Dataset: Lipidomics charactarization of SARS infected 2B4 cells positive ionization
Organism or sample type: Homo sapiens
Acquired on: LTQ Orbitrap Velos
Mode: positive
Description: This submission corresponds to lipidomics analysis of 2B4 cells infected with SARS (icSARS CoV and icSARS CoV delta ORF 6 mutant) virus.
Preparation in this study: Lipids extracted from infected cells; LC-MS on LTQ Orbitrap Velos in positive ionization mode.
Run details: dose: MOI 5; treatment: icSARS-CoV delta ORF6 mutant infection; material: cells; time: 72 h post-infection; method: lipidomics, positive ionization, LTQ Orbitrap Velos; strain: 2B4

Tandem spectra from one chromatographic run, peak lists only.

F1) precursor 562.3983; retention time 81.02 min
MZ 544.5243 INT 100
MZ 545.5648 INT 86
MZ 502.2473 INT 51
MZ 526.6243 INT 48
MZ 279.2232 INT 46
MZ 228.2404 INT 27
MZ 288.2465 INT 21
MZ 452.5153 INT 19
MZ 303.1476 INT 18
MZ 534.5411 INT 18

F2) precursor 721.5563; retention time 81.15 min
MZ 595.4196 INT 100
MZ 184.0067 INT 79
MZ 606.5062 INT 53
MZ 704.5313 INT 37
MZ 661.6298 INT 34
MZ 597.5954 INT 13
MZ 596.3926 INT 12
MZ 469.2333 INT 11
MZ 185.0315 INT 11
MZ 703.5377 INT 8

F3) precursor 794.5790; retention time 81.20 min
MZ 653.6593 INT 100
MZ 523.4645 INT 87
MZ 183.9844 INT 82
MZ 735.6198 INT 57
MZ 549.4783 INT 41
MZ 521.4753 INT 34
MZ 551.5759 INT 18
MZ 777.5919 INT 15
MZ 495.5780 INT 15
MZ 457.3677 INT 12

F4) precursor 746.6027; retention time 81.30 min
MZ 184.0325 INT 100
MZ 605.6066 INT 70
MZ 703.5554 INT 11
MZ 729.3317 INT 5

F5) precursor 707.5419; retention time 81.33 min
MZ 183.9814 INT 100
MZ 184.9300 INT 20
MZ 690.4061 INT 12
MZ 583.5162 INT 12
MZ 689.6482 INT 12
MZ 585.2701 INT 6
MZ 185.9777 INT 5
MZ 455.2176 INT 5
MZ 561.6219 INT 4
MZ 351.3432 INT 4

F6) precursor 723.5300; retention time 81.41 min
MZ 599.5992 INT 100
MZ 705.5440 INT 15
MZ 664.5226 INT 13
MZ 706.5981 INT 13
MZ 365.4399 INT 12
MZ 597.5377 INT 11
MZ 364.3567 INT 10
MZ 618.9379 INT 6
MZ 625.6241 INT 6
MZ 628.0981 INT 6

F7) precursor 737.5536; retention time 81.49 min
MZ 263.2329 INT 100
MZ 613.6671 INT 37
MZ 625.6469 INT 29
MZ 186.1073 INT 19
MZ 719.6171 INT 15
MZ 601.5980 INT 12
MZ 663.7092 INT 12
MZ 611.5959 INT 12
MZ 475.3929 INT 12
MZ 664.5840 INT 10

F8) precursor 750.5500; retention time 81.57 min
MZ 364.3186 INT 100
MZ 390.3079 INT 64
MZ 732.6205 INT 52
MZ 387.2708 INT 31
MZ 609.6819 INT 25
MZ 392.3170 INT 14
MZ 626.5502 INT 11
MZ 707.5834 INT 11
MZ 365.2831 INT 7
MZ 627.7228 INT 6

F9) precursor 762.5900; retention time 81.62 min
MZ 184.0171 INT 100
MZ 577.6402 INT 38
MZ 185.0035 INT 31
MZ 186.1142 INT 8
MZ 744.8161 INT 4

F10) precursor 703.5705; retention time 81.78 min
MZ 184.0262 INT 100
MZ 685.5935 INT 17
MZ 364.3278 INT 14
MZ 365.3625 INT 12
MZ 695.1696 INT 5

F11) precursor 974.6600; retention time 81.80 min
MZ 655.7830 INT 100
MZ 838.8258 INT 80
MZ 675.6027 INT 59
MZ 689.7762 INT 55
MZ 673.7467 INT 53
MZ 396.3160 INT 52
MZ 749.3721 INT 51
MZ 858.9092 INT 49
MZ 892.7510 INT 45
MZ 714.5049 INT 45

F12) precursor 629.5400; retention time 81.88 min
MZ 341.2756 INT 100
MZ 342.3359 INT 37
MZ 345.2456 INT 33
MZ 343.3513 INT 24
MZ 271.2170 INT 11
MZ 289.3110 INT 6
MZ 612.6429 INT 5
MZ 267.3070 INT 4

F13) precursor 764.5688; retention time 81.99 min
MZ 623.5965 INT 100
MZ 493.4785 INT 23
MZ 705.5839 INT 20
MZ 378.3248 INT 18
MZ 579.8175 INT 17
MZ 387.2155 INT 16
MZ 184.1377 INT 16
MZ 747.0117 INT 15
MZ 521.5485 INT 14
MZ 547.5851 INT 11

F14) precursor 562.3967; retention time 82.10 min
MZ 544.4985 INT 100
MZ 475.0909 INT 49
MZ 545.3196 INT 44
MZ 516.6082 INT 37
MZ 280.3366 INT 33
MZ 553.8189 INT 29
MZ 532.7656 INT 25
MZ 279.3286 INT 24
MZ 266.2478 INT 23
MZ 414.8918 INT 23

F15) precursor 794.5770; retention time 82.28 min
MZ 523.4565 INT 100
MZ 653.5276 INT 95
MZ 183.9988 INT 81
MZ 735.6014 INT 64
MZ 549.5226 INT 37
MZ 521.5419 INT 36
MZ 495.5366 INT 20
MZ 537.4473 INT 18
MZ 535.4703 INT 16
MZ 551.5651 INT 13

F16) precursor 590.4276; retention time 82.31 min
MZ 573.5126 INT 100
MZ 572.4911 INT 20
MZ 255.2320 INT 6
MZ 574.3425 INT 5

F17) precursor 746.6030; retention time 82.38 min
MZ 184.0403 INT 100
MZ 605.5908 INT 78
MZ 703.5994 INT 13

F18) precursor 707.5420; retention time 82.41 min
MZ 184.0305 INT 100
MZ 689.7595 INT 25
MZ 185.0073 INT 21
MZ 580.4315 INT 16
MZ 581.4727 INT 11
MZ 561.5739 INT 10
MZ 583.4902 INT 10
MZ 562.6721 INT 8
MZ 690.5582 INT 8
MZ 592.5029 INT 7

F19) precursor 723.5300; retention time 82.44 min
MZ 599.5248 INT 100
MZ 664.6042 INT 15
MZ 364.3346 INT 14
MZ 705.4426 INT 12
MZ 706.6497 INT 11
MZ 577.6553 INT 11
MZ 625.7010 INT 10
MZ 359.4158 INT 7
MZ 597.3498 INT 6
MZ 608.5458 INT 6

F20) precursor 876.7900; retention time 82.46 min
MZ 577.5479 INT 100
MZ 603.5677 INT 35
MZ 859.8666 INT 11

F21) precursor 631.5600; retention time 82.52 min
MZ 341.2598 INT 100
MZ 347.3031 INT 37
MZ 613.5317 INT 35
MZ 342.3880 INT 23
MZ 343.2476 INT 17
MZ 557.5369 INT 16
MZ 265.2464 INT 15
MZ 191.1686 INT 14
MZ 293.2022 INT 12
MZ 262.2515 INT 12

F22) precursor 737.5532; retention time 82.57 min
MZ 263.2554 INT 100
MZ 601.6351 INT 58
MZ 719.6190 INT 41
MZ 613.6307 INT 38
MZ 663.5386 INT 37
MZ 611.3938 INT 21
MZ 475.3883 INT 19
MZ 597.5449 INT 16
MZ 591.6774 INT 16
MZ 184.0274 INT 15

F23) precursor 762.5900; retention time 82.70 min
MZ 184.0097 INT 100
MZ 577.6041 INT 21
MZ 184.9972 INT 20
MZ 186.0768 INT 10
MZ 621.5448 INT 8
MZ 378.3671 INT 5
MZ 744.4480 INT 4

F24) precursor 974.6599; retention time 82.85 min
MZ 843.5104 INT 100
MZ 656.0380 INT 92
MZ 917.2023 INT 87
MZ 878.9719 INT 85
MZ 931.1071 INT 68
MZ 857.3811 INT 63
MZ 914.8763 INT 52
MZ 614.7242 INT 51
MZ 627.8060 INT 51
MZ 632.7692 INT 51

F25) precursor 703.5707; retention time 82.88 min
MZ 184.0197 INT 100
MZ 685.6177 INT 20
MZ 365.2137 INT 16
MZ 364.2498 INT 12

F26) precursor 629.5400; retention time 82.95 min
MZ 341.2944 INT 100
MZ 342.2967 INT 37
MZ 345.2825 INT 25
MZ 343.2840 INT 23
MZ 271.2467 INT 9
MZ 289.2066 INT 6
MZ 267.2992 INT 6
MZ 346.3248 INT 4

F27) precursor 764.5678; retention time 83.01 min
MZ 623.5394 INT 100
MZ 705.6287 INT 38
MZ 746.6279 INT 34
MZ 721.6994 INT 32
MZ 747.6418 INT 20
MZ 624.5320 INT 19
MZ 437.2127 INT 17
MZ 186.1651 INT 16
MZ 707.4747 INT 15
MZ 493.2188 INT 13

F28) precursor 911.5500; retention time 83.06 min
MZ 651.5899 INT 100
MZ 282.9926 INT 25
MZ 629.6974 INT 12
MZ 627.5621 INT 4

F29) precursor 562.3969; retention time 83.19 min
MZ 544.4336 INT 100
MZ 553.7188 INT 62
MZ 545.4768 INT 60
MZ 465.4853 INT 44
MZ 312.2617 INT 35
MZ 311.2181 INT 27
MZ 279.3042 INT 26
MZ 395.2071 INT 23
MZ 477.2636 INT 21
MZ 243.2321 INT 20

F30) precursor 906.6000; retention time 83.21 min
MZ 821.6055 INT 100
MZ 607.6266 INT 56
MZ 605.6437 INT 55
MZ 646.5107 INT 43
MZ 888.6650 INT 42
MZ 606.6174 INT 30
MZ 429.0829 INT 26
MZ 624.5954 INT 16
MZ 832.7159 INT 15
MZ 577.6514 INT 14

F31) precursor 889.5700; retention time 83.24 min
MZ 629.6420 INT 100
MZ 283.0677 INT 36
MZ 604.5743 INT 17
MZ 505.3182 INT 17
MZ 758.7012 INT 16
MZ 590.6176 INT 16
MZ 871.8042 INT 14
MZ 804.6738 INT 12
MZ 589.5078 INT 12
MZ 647.4043 INT 12

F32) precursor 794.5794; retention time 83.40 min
MZ 523.5283 INT 100
MZ 184.0357 INT 85
MZ 653.6190 INT 73
MZ 735.6401 INT 69
MZ 521.5337 INT 48
MZ 549.5652 INT 44
MZ 535.6125 INT 28
MZ 495.5385 INT 16
MZ 457.3667 INT 14
MZ 459.3481 INT 14

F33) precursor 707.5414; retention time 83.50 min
MZ 184.0910 INT 100
MZ 689.7066 INT 28
MZ 185.0274 INT 20
MZ 581.4444 INT 16
MZ 583.6287 INT 11
MZ 561.6205 INT 9
MZ 233.1045 INT 5
MZ 537.8740 INT 5
MZ 580.6386 INT 5
MZ 227.0957 INT 5

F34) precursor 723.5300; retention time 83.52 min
MZ 599.5365 INT 100
MZ 706.5345 INT 19
MZ 664.5459 INT 18
MZ 365.3441 INT 13
MZ 714.6713 INT 10
MZ 577.7347 INT 9
MZ 625.5395 INT 8
MZ 364.2581 INT 8
MZ 705.6208 INT 7
MZ 608.8964 INT 6

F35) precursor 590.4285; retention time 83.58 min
MZ 573.5075 INT 100
MZ 572.6799 INT 26
MZ 581.4429 INT 7
MZ 529.7501 INT 6
MZ 447.5004 INT 4
MZ 530.4412 INT 4
MZ 235.0433 INT 4

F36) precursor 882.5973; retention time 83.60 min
MZ 622.5741 INT 100
MZ 600.5728 INT 59
MZ 599.5326 INT 58
MZ 287.0742 INT 34
MZ 823.7029 INT 31
MZ 625.5307 INT 29
MZ 283.0477 INT 27
MZ 626.4882 INT 22
MZ 621.4667 INT 18
MZ 537.8062 INT 17

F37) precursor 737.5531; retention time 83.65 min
MZ 263.2960 INT 100
MZ 663.4194 INT 33
MZ 475.2991 INT 25
MZ 719.6483 INT 14
MZ 701.7051 INT 14
MZ 265.3122 INT 11
MZ 578.4462 INT 11
MZ 303.2665 INT 11
MZ 613.6878 INT 10
MZ 425.6614 INT 10

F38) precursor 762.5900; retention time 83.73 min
MZ 184.0047 INT 100
MZ 577.5826 INT 34
MZ 185.0733 INT 28
MZ 744.7227 INT 8
MZ 186.0556 INT 7
MZ 621.6703 INT 6

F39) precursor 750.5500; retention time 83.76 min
MZ 364.2313 INT 100
MZ 390.2829 INT 59
MZ 387.3228 INT 39
MZ 732.6154 INT 38
MZ 609.6398 INT 20
MZ 392.2770 INT 14
MZ 361.3161 INT 14
MZ 707.5972 INT 9
MZ 569.4366 INT 6
MZ 626.6006 INT 6

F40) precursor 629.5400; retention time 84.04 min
MZ 341.2979 INT 100
MZ 342.2672 INT 43
MZ 345.2592 INT 24
MZ 343.2959 INT 21
MZ 289.3199 INT 9
MZ 271.2336 INT 8
MZ 267.3156 INT 7
MZ 555.5929 INT 5

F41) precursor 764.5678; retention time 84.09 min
MZ 623.5094 INT 100
MZ 184.1814 INT 46
MZ 705.6776 INT 37
MZ 721.8307 INT 30
MZ 493.5184 INT 28
MZ 746.6590 INT 20
MZ 605.5934 INT 20
MZ 603.9686 INT 19
MZ 521.7885 INT 16
MZ 378.3772 INT 14

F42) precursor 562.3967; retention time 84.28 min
MZ 544.5308 INT 100
MZ 545.3323 INT 68
MZ 279.2765 INT 32
MZ 247.8759 INT 31
MZ 434.3143 INT 29
MZ 395.2792 INT 24
MZ 450.6710 INT 24
MZ 441.2909 INT 23
MZ 280.3260 INT 21
MZ 412.1857 INT 20

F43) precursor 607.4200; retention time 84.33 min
MZ 551.4294 INT 100
MZ 265.2394 INT 22
MZ 266.3292 INT 15
MZ 495.3806 INT 9
MZ 268.3185 INT 7
MZ 247.1976 INT 6
MZ 589.3444 INT 5
MZ 322.2018 INT 4

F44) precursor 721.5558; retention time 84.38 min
MZ 184.0036 INT 100
MZ 595.4359 INT 73
MZ 606.5676 INT 50
MZ 185.0914 INT 28
MZ 704.6221 INT 24
MZ 661.4603 INT 14
MZ 469.3499 INT 10
MZ 597.5911 INT 9
MZ 703.7864 INT 9
MZ 596.4729 INT 7

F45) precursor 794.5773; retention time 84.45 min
MZ 523.4601 INT 100
MZ 653.5875 INT 87
MZ 183.9796 INT 85
MZ 735.5222 INT 71
MZ 549.4007 INT 47
MZ 495.4932 INT 32
MZ 521.5204 INT 31
MZ 457.3670 INT 30
MZ 776.5799 INT 17
MZ 551.6509 INT 14

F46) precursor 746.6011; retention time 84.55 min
MZ 184.0187 INT 100
MZ 605.5781 INT 90
MZ 703.5688 INT 14
MZ 729.5814 INT 6
MZ 728.4800 INT 5
MZ 184.8247 INT 4

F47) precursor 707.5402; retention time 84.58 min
MZ 183.9849 INT 100
MZ 185.0603 INT 18
MZ 690.2704 INT 10
MZ 592.5095 INT 8
MZ 609.6741 INT 7
MZ 581.8057 INT 7
MZ 266.2595 INT 4

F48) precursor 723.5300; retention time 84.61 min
MZ 599.5992 INT 100
MZ 706.4915 INT 15
MZ 664.5708 INT 11
MZ 597.5244 INT 10
MZ 705.6892 INT 10
MZ 364.1485 INT 9
MZ 625.6254 INT 7
MZ 249.2515 INT 7
MZ 503.0790 INT 6
MZ 360.4301 INT 5

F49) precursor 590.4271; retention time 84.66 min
MZ 573.5144 INT 100
MZ 530.9546 INT 9
MZ 572.7090 INT 9
MZ 582.6363 INT 7

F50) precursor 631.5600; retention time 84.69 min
MZ 341.2584 INT 100
MZ 342.4133 INT 40
MZ 347.2442 INT 35
MZ 343.4062 INT 25
MZ 613.6768 INT 21
MZ 265.2411 INT 16
MZ 557.5826 INT 14
MZ 293.2894 INT 13
MZ 346.2946 INT 13
MZ 291.3149 INT 12

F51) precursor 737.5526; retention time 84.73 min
MZ 263.2500 INT 100
MZ 613.6406 INT 30
MZ 475.3013 INT 28
MZ 664.6525 INT 23
MZ 184.0852 INT 19
MZ 601.3851 INT 19
MZ 473.3433 INT 18
MZ 719.7840 INT 17
MZ 663.5870 INT 15
MZ 597.6078 INT 14

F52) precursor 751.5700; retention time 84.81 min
MZ 364.3512 INT 100
MZ 733.7359 INT 68
MZ 390.2399 INT 66
MZ 365.3513 INT 65
MZ 391.3419 INT 63
MZ 387.3793 INT 39
MZ 627.6556 INT 32
MZ 751.5607 INT 30
MZ 610.6051 INT 22
MZ 388.3858 INT 22

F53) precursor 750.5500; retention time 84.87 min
MZ 364.2276 INT 100
MZ 390.2615 INT 54
MZ 387.3477 INT 35
MZ 732.5713 INT 31
MZ 392.2892 INT 22
MZ 609.5389 INT 14
MZ 707.6905 INT 14
MZ 361.3876 INT 9
MZ 495.6951 INT 5
MZ 626.6575 INT 4

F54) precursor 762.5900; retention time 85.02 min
MZ 184.0324 INT 100
MZ 577.6039 INT 32
MZ 184.9956 INT 20
MZ 186.0282 INT 11
MZ 744.6183 INT 4
MZ 378.3096 INT 4

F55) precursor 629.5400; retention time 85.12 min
MZ 341.3092 INT 100
MZ 342.2901 INT 38
MZ 345.2638 INT 25
MZ 343.2914 INT 21
MZ 271.1996 INT 11
MZ 267.3343 INT 6
MZ 289.2684 INT 4
MZ 270.1963 INT 4
MZ 346.1969 INT 4

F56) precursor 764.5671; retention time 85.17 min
MZ 623.5837 INT 100
MZ 184.1056 INT 37
MZ 378.3076 INT 36
MZ 521.4928 INT 26
MZ 579.6214 INT 23
MZ 746.7010 INT 19
MZ 705.5482 INT 17
MZ 747.8165 INT 14
MZ 185.9662 INT 11
MZ 283.2656 INT 10

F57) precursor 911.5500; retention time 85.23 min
MZ 651.6096 INT 100
MZ 282.9928 INT 24
MZ 629.6852 INT 13
MZ 650.7035 INT 8
MZ 649.5927 INT 7
MZ 669.6725 INT 4

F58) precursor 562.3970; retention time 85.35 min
MZ 544.5154 INT 100
MZ 545.4345 INT 44
MZ 280.2452 INT 19
MZ 527.3874 INT 13
MZ 345.1895 INT 13
MZ 320.3601 INT 12
MZ 256.8173 INT 11
MZ 193.2468 INT 11
MZ 517.2258 INT 9
MZ 389.2519 INT 8

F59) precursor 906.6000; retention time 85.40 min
MZ 821.5959 INT 100
MZ 605.4822 INT 71
MZ 633.6408 INT 33
MZ 606.6966 INT 24
MZ 646.4485 INT 24
MZ 624.4827 INT 23
MZ 747.5607 INT 22
MZ 889.7795 INT 13
MZ 625.6639 INT 13
MZ 782.7866 INT 13

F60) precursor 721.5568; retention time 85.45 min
MZ 595.4872 INT 100
MZ 184.0844 INT 93
MZ 721.5496 INT 56
MZ 606.4540 INT 48
MZ 704.5538 INT 37
MZ 661.5771 INT 34
MZ 597.6225 INT 21
MZ 705.1591 INT 17
MZ 596.6568 INT 15
MZ 578.7802 INT 15
